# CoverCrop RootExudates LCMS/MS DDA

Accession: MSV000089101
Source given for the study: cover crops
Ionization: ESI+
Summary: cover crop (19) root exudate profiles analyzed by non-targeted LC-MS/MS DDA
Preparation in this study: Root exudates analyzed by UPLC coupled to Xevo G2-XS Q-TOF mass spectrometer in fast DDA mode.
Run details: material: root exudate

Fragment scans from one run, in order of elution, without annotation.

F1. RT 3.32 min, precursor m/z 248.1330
mz & Abund \\
188.1429 & 100 \\
205.1526 & 34 \\
148.1139 & 21 \\
205.1430 & 20 \\
166.0882 & 15 \\
166.0945 & 14 \\
121.0870 & 12 \\
190.1234 & 12 \\
189.1454 & 10 \\
162.1311 & 9 \\
127.0568 & 8 \\
172.1199 & 8 \\
166.0790 & 8 \\
155.0879 & 7 \\
118.0676 & 6 \\
206.1522 & 6 \\
91.0540 & 6 \\
149.1179 & 6 \\

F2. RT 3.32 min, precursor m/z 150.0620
mz & Abund \\
108.0828 & 100 \\
132.0806 & 59 \\
106.0643 & 30 \\
107.0758 & 28 \\
93.0587 & 20 \\
117.0623 & 19 \\
79.0530 & 19 \\
77.0424 & 16 \\
117.0541 & 13 \\
104.0552 & 11 \\
77.0371 & 10 \\
121.0907 & 9 \\
80.0520 & 8 \\
109.0879 & 8 \\
107.0814 & 7 \\
91.0561 & 7 \\
150.0587 & 6 \\
106.0728 & 5 \\

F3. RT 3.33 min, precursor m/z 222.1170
mz & Abund \\
108.0811 & 100 \\
122.0950 & 33 \\
95.0582 & 28 \\
122.0633 & 28 \\
122.0448 & 16 \\
95.0651 & 14 \\
135.0815 & 13 \\
91.0569 & 12 \\
135.0465 & 12 \\
107.0844 & 10 \\
140.1116 & 10 \\
158.0919 & 9 \\
130.0721 & 9 \\
120.0839 & 8 \\
204.0190 & 8 \\
82.0695 & 8 \\
190.0161 & 8 \\
135.0913 & 8 \\

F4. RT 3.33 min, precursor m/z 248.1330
mz & Abund \\
188.1451 & 100 \\
166.0850 & 73 \\
148.0794 & 32 \\
190.1257 & 31 \\
167.0913 & 23 \\
160.1128 & 23 \\
205.1442 & 21 \\
160.1209 & 21 \\
115.0552 & 20 \\
143.0823 & 18 \\
172.1118 & 17 \\
106.0705 & 17 \\
175.1233 & 16 \\
156.9899 & 16 \\
146.1013 & 16 \\
130.0760 & 16 \\
212.1501 & 16 \\
149.1066 & 15 \\

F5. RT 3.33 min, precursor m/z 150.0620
mz & Abund \\
108.0829 & 100 \\
132.0813 & 90 \\
106.0659 & 63 \\
77.0394 & 35 \\
107.0700 & 32 \\
93.0554 & 28 \\
108.0766 & 26 \\
92.0491 & 22 \\
107.0822 & 21 \\
117.0586 & 20 \\
120.0791 & 18 \\
92.0549 & 18 \\
79.0559 & 14 \\
93.0612 & 10 \\
109.0890 & 10 \\
94.0647 & 8 \\
133.0856 & 8 \\
105.0728 & 8 \\

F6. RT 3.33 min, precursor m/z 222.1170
mz & Abund \\
108.0819 & 100 \\
95.0646 & 23 \\
122.0612 & 21 \\
122.1043 & 18 \\
122.0933 & 18 \\
95.0594 & 17 \\
91.0653 & 13 \\
135.1061 & 13 \\
123.0994 & 11 \\
194.0747 & 10 \\
121.0830 & 9 \\
120.0863 & 9 \\
163.0900 & 9 \\
159.0670 & 8 \\
105.0715 & 7 \\
118.0681 & 7 \\
109.0744 & 6 \\
121.0392 & 6 \\

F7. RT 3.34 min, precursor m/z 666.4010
mz & Abund \\
438.3099 & 100 \\
229.1186 & 48 \\
439.3069 & 23 \\
425.2437 & 18 \\
421.2838 & 17 \\
160.0866 & 11 \\
393.2873 & 10 \\
160.0743 & 7 \\
372.2537 & 7 \\
340.1231 & 6 \\
453.2176 & 6 \\
411.1533 & 6 \\
425.2317 & 6 \\
411.1104 & 6 \\
538.3376 & 6 \\
426.2521 & 5 \\
595.2493 & 5 \\
439.3231 & 5 \\

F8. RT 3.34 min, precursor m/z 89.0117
mz & Abund \\
62.0157 & 100 \\
63.0253 & 68 \\
63.0206 & 36 \\
61.0063 & 35 \\
62.0207 & 30 \\

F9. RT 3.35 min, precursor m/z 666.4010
mz & Abund \\
438.3107 & 100 \\
229.1195 & 47 \\
425.2436 & 27 \\
251.0910 & 20 \\
439.3192 & 18 \\
421.2814 & 16 \\
453.2087 & 15 \\
229.1294 & 14 \\
230.1245 & 13 \\
410.3088 & 13 \\
426.2484 & 11 \\
535.3774 & 10 \\
84.0850 & 10 \\
427.7616 & 10 \\
393.2808 & 10 \\
438.3400 & 10 \\
197.1296 & 9 \\
450.2619 & 9 \\

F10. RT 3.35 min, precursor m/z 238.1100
mz & Abund \\
138.0970 & 100 \\
138.0879 & 92 \\
105.0361 & 30 \\
109.0744 & 29 \\
210.0697 & 25 \\
105.0719 & 19 \\
203.1313 & 18 \\
95.0522 & 17 \\
179.0366 & 17 \\
84.0831 & 17 \\
91.0597 & 16 \\
137.0859 & 14 \\
105.0788 & 14 \\
110.0990 & 13 \\
107.0467 & 13 \\
95.0766 & 13 \\
104.1117 & 12 \\
108.0812 & 12 \\

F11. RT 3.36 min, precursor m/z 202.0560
mz & Abund \\
156.0814 & 100 \\
129.0699 & 79 \\
128.0608 & 67 \\
154.0654 & 11 \\
184.0758 & 11 \\
130.0714 & 10 \\
127.0536 & 10 \\
155.0752 & 10 \\
115.0564 & 8 \\
157.0826 & 8 \\
127.0613 & 7 \\
115.0462 & 7 \\
116.0495 & 5 \\
135.1001 & 4 \\
143.0335 & 4 \\
146.0675 & 4 \\
117.0582 & 3 \\
130.0643 & 3 \\

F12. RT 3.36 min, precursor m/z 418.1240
mz & Abund \\
217.1356 & 100 \\
374.1609 & 81 \\
300.1487 & 33 \\
220.0983 & 32 \\
156.1000 & 25 \\
245.1281 & 25 \\
375.1666 & 22 \\
401.1440 & 21 \\
138.0899 & 21 \\
360.2008 & 21 \\
114.0550 & 21 \\
188.0713 & 17 \\
156.1084 & 16 \\
360.2126 & 16 \\
400.1304 & 16 \\
400.1480 & 14 \\
282.1344 & 14 \\
301.1465 & 12 \\

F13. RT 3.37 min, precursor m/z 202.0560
mz & Abund \\
129.0706 & 100 \\
156.0810 & 64 \\
128.0615 & 63 \\
184.0804 & 15 \\
143.0400 & 14 \\
115.0530 & 13 \\
116.0496 & 12 \\
154.0677 & 11 \\
155.0716 & 10 \\
184.0734 & 8 \\
143.0317 & 7 \\
127.0524 & 6 \\
130.0776 & 6 \\
130.0668 & 5 \\
157.0884 & 5 \\
176.1092 & 5 \\
147.0972 & 5 \\
134.0924 & 4 \\

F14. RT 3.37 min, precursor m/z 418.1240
mz & Abund \\
374.1617 & 100 \\
217.1352 & 86 \\
219.1522 & 34 \\
400.1382 & 30 \\
220.1031 & 27 \\
120.0795 & 23 \\
300.1445 & 22 \\
245.1302 & 22 \\
70.0678 & 22 \\
220.0929 & 17 \\
156.1041 & 15 \\
375.1706 & 15 \\
360.2085 & 13 \\
246.0799 & 12 \\
206.0874 & 12 \\
282.1429 & 12 \\
114.0528 & 11 \\
114.0601 & 11 \\

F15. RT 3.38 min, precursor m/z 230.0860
mz & Abund \\
136.0760 & 100 \\
130.0688 & 14 \\
108.0482 & 11 \\
184.1085 & 11 \\
108.0424 & 8 \\
143.0767 & 7 \\
137.0802 & 7 \\
168.0860 & 6 \\
156.0778 & 5 \\
184.0874 & 4 \\
144.0807 & 4 \\
168.0772 & 3 \\
154.0674 & 3 \\
188.1177 & 3 \\
169.0857 & 3 \\
148.0887 & 3 \\
131.0807 & 3 \\
96.0484 & 2 \\

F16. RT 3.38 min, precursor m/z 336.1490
mz & Abund \\
190.0509 & 100 \\
175.0269 & 69 \\
189.0928 & 57 \\
277.1156 & 53 \\
159.0775 & 47 \\
175.0359 & 46 \\
159.0331 & 37 \\
105.0324 & 31 \\
161.0985 & 28 \\
147.0108 & 27 \\
174.0701 & 26 \\
183.0683 & 25 \\
183.0780 & 25 \\
70.0650 & 23 \\
129.0608 & 20 \\
233.1155 & 20 \\
290.0995 & 20 \\
112.0901 & 19 \\

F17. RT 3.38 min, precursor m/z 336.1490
mz & Abund \\
190.0524 & 100 \\
175.0267 & 61 \\
159.0819 & 59 \\
105.0303 & 54 \\
146.0619 & 49 \\
163.0542 & 49 \\
120.0810 & 47 \\
105.0366 & 44 \\
189.0925 & 36 \\
147.0284 & 34 \\
147.0664 & 28 \\
183.0615 & 28 \\
175.0172 & 24 \\
139.0744 & 24 \\
175.0351 & 23 \\
159.0416 & 23 \\
159.0314 & 23 \\
247.1258 & 21 \\

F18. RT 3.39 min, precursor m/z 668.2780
mz & Abund \\
251.0925 & 100 \\
252.0966 & 17 \\
610.2274 & 7 \\
609.2150 & 5 \\
412.1815 & 4 \\
350.1972 & 4 \\
544.2551 & 4 \\
609.2366 & 4 \\
209.0983 & 3 \\
174.0577 & 3 \\
554.2477 & 3 \\
207.0709 & 3 \\
411.2080 & 3 \\
440.2156 & 3 \\
557.2706 & 2 \\
650.3639 & 2 \\
496.2082 & 2 \\
660.7481 & 2 \\

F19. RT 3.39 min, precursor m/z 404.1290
mz & Abund \\
207.0657 & 100 \\
243.1516 & 32 \\
175.0399 & 20 \\
208.0675 & 6 \\
147.0426 & 4 \\
208.0782 & 3 \\
225.0807 & 3 \\
119.0490 & 2 \\
192.0459 & 2 \\

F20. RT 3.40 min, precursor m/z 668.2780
mz & Abund \\
251.0899 & 100 \\
251.1017 & 53 \\
250.0921 & 12 \\
570.8475 & 12 \\
650.3615 & 11 \\
610.2355 & 11 \\
207.0641 & 9 \\
640.6182 & 9 \\
651.2691 & 9 \\
306.1584 & 8 \\
112.0755 & 8 \\
213.1639 & 8 \\
607.1940 & 7 \\
206.0784 & 7 \\
356.2292 & 7 \\
408.2149 & 7 \\
222.0635 & 7 \\
339.2379 & 7 \\

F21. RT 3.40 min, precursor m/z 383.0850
mz & Abund \\
290.0612 & 100 \\
155.0889 & 79 \\
127.0884 & 75 \\
263.0751 & 69 \\
155.0793 & 64 \\
355.1170 & 39 \\
308.0797 & 34 \\
322.0813 & 34 \\
351.0887 & 27 \\
263.0631 & 26 \\
323.1026 & 24 \\
350.0800 & 23 \\
127.0952 & 22 \\
248.0471 & 22 \\
121.0863 & 20 \\
312.0950 & 20 \\
340.1047 & 19 \\
291.0682 & 19 \\

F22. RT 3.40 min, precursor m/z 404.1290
mz & Abund \\
207.0666 & 100 \\
243.1494 & 74 \\
175.0401 & 23 \\
208.0724 & 12 \\
119.0520 & 6 \\
147.0452 & 6 \\
225.0821 & 4 \\
192.0460 & 4 \\
161.0727 & 3 \\
183.0668 & 3 \\
107.0595 & 3 \\
175.1164 & 2 \\
144.0738 & 2 \\

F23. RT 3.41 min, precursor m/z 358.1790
mz & Abund \\
143.1181 & 100 \\
86.0955 & 85 \\
171.1138 & 63 \\
103.0395 & 57 \\
87.0450 & 34 \\
259.0491 & 34 \\
133.0901 & 30 \\
156.0787 & 29 \\
133.0829 & 26 \\
89.0614 & 25 \\
215.0789 & 23 \\
258.1144 & 19 \\
104.1119 & 18 \\
196.1356 & 18 \\
250.0662 & 18 \\
136.0822 & 17 \\
147.0828 & 15 \\
146.0656 & 15 \\

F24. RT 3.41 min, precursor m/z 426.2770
mz & Abund \\
100.1117 & 100 \\
207.0663 & 15 \\
70.0681 & 10 \\
175.0382 & 8 \\
266.1156 & 8 \\
235.1176 & 8 \\
251.1483 & 7 \\
266.1310 & 7 \\
116.0743 & 7 \\
201.0899 & 7 \\
144.0888 & 7 \\
129.0683 & 7 \\
238.0227 & 6 \\
208.0629 & 6 \\
83.0884 & 6 \\
329.1593 & 6 \\
363.6919 & 5 \\
230.0182 & 5 \\

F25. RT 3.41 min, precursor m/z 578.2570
mz & Abund \\
519.2078 & 100 \\
221.0775 & 45 \\
403.2177 & 44 \\
385.1982 & 30 \\
221.0880 & 29 \\
199.0940 & 27 \\
165.0949 & 23 \\
245.1775 & 20 \\
199.1034 & 20 \\
86.0947 & 19 \\
245.1903 & 18 \\
251.1253 & 18 \\
127.0962 & 15 \\
129.0695 & 15 \\
528.2887 & 14 \\
368.1741 & 13 \\
343.1733 & 13 \\
207.1044 & 13 \\

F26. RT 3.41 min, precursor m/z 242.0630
mz & Abund \\
181.0753 & 100 \\
196.0847 & 77 \\
154.0654 & 45 \\
196.0924 & 41 \\
181.0841 & 34 \\
182.0816 & 24 \\
227.1320 & 24 \\
169.0779 & 22 \\
155.0694 & 19 \\
104.1095 & 18 \\
161.0704 & 18 \\
84.0452 & 16 \\
197.0908 & 16 \\
179.0599 & 14 \\
86.0985 & 13 \\
155.0613 & 11 \\
103.0557 & 11 \\
134.0630 & 10 \\

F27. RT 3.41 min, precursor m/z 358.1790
mz & Abund \\
143.1189 & 100 \\
103.0425 & 64 \\
86.0974 & 58 \\
89.0621 & 34 \\
171.1208 & 30 \\
103.0368 & 27 \\
133.0839 & 24 \\
156.0810 & 24 \\
213.0291 & 17 \\
358.1812 & 16 \\
86.0902 & 16 \\
171.1104 & 15 \\
128.0560 & 15 \\
259.0430 & 15 \\
121.0889 & 13 \\
177.0544 & 13 \\
87.0460 & 13 \\
215.0776 & 12 \\

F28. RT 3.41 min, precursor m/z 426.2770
mz & Abund \\
100.1150 & 100 \\
100.1098 & 46 \\
207.0678 & 41 \\
83.0854 & 18 \\
116.0699 & 17 \\
244.1509 & 16 \\
84.0795 & 14 \\
379.1576 & 14 \\
91.0596 & 13 \\
207.0594 & 12 \\
143.0394 & 12 \\
155.0935 & 10 \\
114.0507 & 10 \\
143.0317 & 10 \\
309.1667 & 10 \\
208.0690 & 9 \\
114.0579 & 9 \\
239.1242 & 8 \\

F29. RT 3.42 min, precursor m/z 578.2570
mz & Abund \\
245.1859 & 100 \\
519.2039 & 99 \\
199.0962 & 66 \\
86.0949 & 55 \\
368.1779 & 54 \\
221.0872 & 47 \\
221.0757 & 44 \\
385.2047 & 36 \\
330.2267 & 34 \\
516.1300 & 29 \\
235.1347 & 29 \\
343.1879 & 29 \\
519.2190 & 28 \\
561.2650 & 28 \\
262.0999 & 25 \\
217.0973 & 23 \\
551.2831 & 23 \\
199.1127 & 23 \\

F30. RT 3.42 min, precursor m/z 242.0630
mz & Abund \\
196.0899 & 100 \\
181.0830 & 78 \\
161.0722 & 48 \\
181.0730 & 45 \\
104.1069 & 45 \\
169.0768 & 41 \\
227.1272 & 37 \\
196.0801 & 37 \\
154.0599 & 31 \\
154.0704 & 28 \\
156.0724 & 26 \\
179.0632 & 24 \\
84.0421 & 19 \\
86.0987 & 16 \\
109.1049 & 16 \\
110.0682 & 15 \\
155.0704 & 15 \\
226.1286 & 14 \\
